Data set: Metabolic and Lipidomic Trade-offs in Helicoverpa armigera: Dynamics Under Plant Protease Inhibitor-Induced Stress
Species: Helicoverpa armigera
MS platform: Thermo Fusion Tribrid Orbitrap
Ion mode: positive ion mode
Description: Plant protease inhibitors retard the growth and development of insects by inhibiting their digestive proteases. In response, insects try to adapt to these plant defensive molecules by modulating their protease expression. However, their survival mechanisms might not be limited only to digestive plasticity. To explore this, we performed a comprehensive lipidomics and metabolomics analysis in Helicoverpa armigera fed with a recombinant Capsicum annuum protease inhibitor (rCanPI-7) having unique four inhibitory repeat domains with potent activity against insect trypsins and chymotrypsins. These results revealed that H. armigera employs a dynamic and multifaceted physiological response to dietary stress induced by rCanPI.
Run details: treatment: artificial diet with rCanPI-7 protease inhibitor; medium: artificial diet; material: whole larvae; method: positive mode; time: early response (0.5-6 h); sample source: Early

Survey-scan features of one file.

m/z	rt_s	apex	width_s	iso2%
1021.914	999	6.8e5	15	-
1011.874	999	9.0e4	17	39
1042.975	1001	8.6e5	13	-
873.715	1001	4.4e5	52	-
879.742	1001	3.5e5	92	-
1047.930	1001	2.1e5	15	-
905.758	1001	1.9e5	89	-
537.536	1001	1.8e5	98	-
903.742	1001	1.7e5	92	-
1037.889	1001	6.2e4	15	-
927.814	1001	6.0e4	63	-
853.727	1001	5.9e4	87	-
902.729	1001	5.2e4	89	-
548.504	1001	4.9e4	103	-
1095.007	1001	4.5e4	20	-
1068.991	1003	2.3e5	17	-
1073.946	1003	5.8e4	13	-
672.778	1003	4.7e4	79	-
1056.991	1006	2.1e5	18	-
1035.930	1006	8.7e4	18	-
1061.946	1006	6.1e4	17	-
517.437	1006	5.2e4	109	-
276.196	1006	4.8e4	107	-
1004.959	1008	4.4e5	15	28
890.891	1008	4.0e5	15	17
1030.975	1008	3.1e5	17	-
1009.915	1008	1.3e5	15	30
1083.006	1010	2.2e5	17	-
1087.962	1012	6.3e4	15	-
1097.022	1016	1.9e5	26	-
899.730	1016	8.8e4	54	-
565.567	1018	2.2e5	123	-
1101.977	1018	5.6e4	28	-
1018.974	1019	8.4e5	15	25
707.492	1019	1.4e5	76	-
593.598	1019	9.1e4	130	-
1044.990	1021	4.2e5	19	-
1023.930	1021	2.1e5	15	28
1049.946	1021	1.4e5	17	31
538.539	1021	6.9e4	114	-
846.696	1021	5.9e4	43	-
1071.006	1023	2.5e5	19	-
410.856	1023	1.2e5	94	-
546.831	1023	1.1e5	96	-
1075.961	1023	6.3e4	21	-
898.727	1025	1.4e5	54	-
566.571	1027	9.7e4	111	-
616.816	1027	8.6e4	94	-
1085.021	1029	2.0e5	15	32
1089.977	1029	8.8e4	15	35
686.440	1029	6.8e4	78	-
354.895	1029	6.1e4	109	-
1059.006	1031	3.4e5	15	29
406.329	1031	3.4e5	87	-
1111.037	1031	3.2e5	13	26
1063.961	1031	1.1e5	15	28
708.495	1031	7.1e4	74	-
480.841	1031	6.1e4	96	-
371.316	1031	4.4e4	120	-
1099.037	1033	1.6e5	27	37
1032.990	1033	1.3e5	17	28
1115.993	1033	6.4e4	15	-
1066.953	1035	2.6e5	15	35
353.232	1035	9.4e4	139	-
1103.992	1035	5.0e4	24	-
478.844	1036	8.8e4	92	-
1125.053	1036	7.1e4	18	49
742.762	1036	4.7e4	78	-
614.819	1038	1.2e5	94	-
254.173	1038	5.2e4	83	-
433.256	1038	4.5e4	83	-
684.803	1040	7.8e4	96	-
740.765	1040	4.5e4	76	-
413.266	1042	1.5e5	81	-
1073.021	1044	1.5e5	26	28
682.806	1044	1.2e5	85	-
548.828	1044	8.4e4	87	-
1047.006	1046	1.5e5	15	27
685.436	1046	1.3e5	76	-
820.779	1047	7.5e4	85	-
750.794	1049	1.2e5	83	-
818.782	1049	1.0e5	81	-
752.791	1049	7.8e4	83	-
1022.744	1051	8.9e4	76	-
956.754	1051	6.3e4	68	-
886.768	1053	9.1e4	78	79
1090.731	1053	7.3e4	66	61
1158.719	1053	5.8e4	61	-
1062.025	1053	4.9e4	13	-
1114.056	1055	7.1e4	11	-
587.549	1055	6.8e4	70	-
954.757	1056	9.7e4	79	-
1088.041	1056	5.2e4	15	-
1024.741	1056	5.1e4	59	-
1160.717	1056	4.8e4	38	-
621.393	1058	1.2e5	24	-
599.882	1058	9.2e4	24	-
795.816	1058	5.7e4	29	-
643.407	1060	8.7e4	20	-
665.420	1060	6.3e4	16	-
726.829	1060	5.4e4	27	-
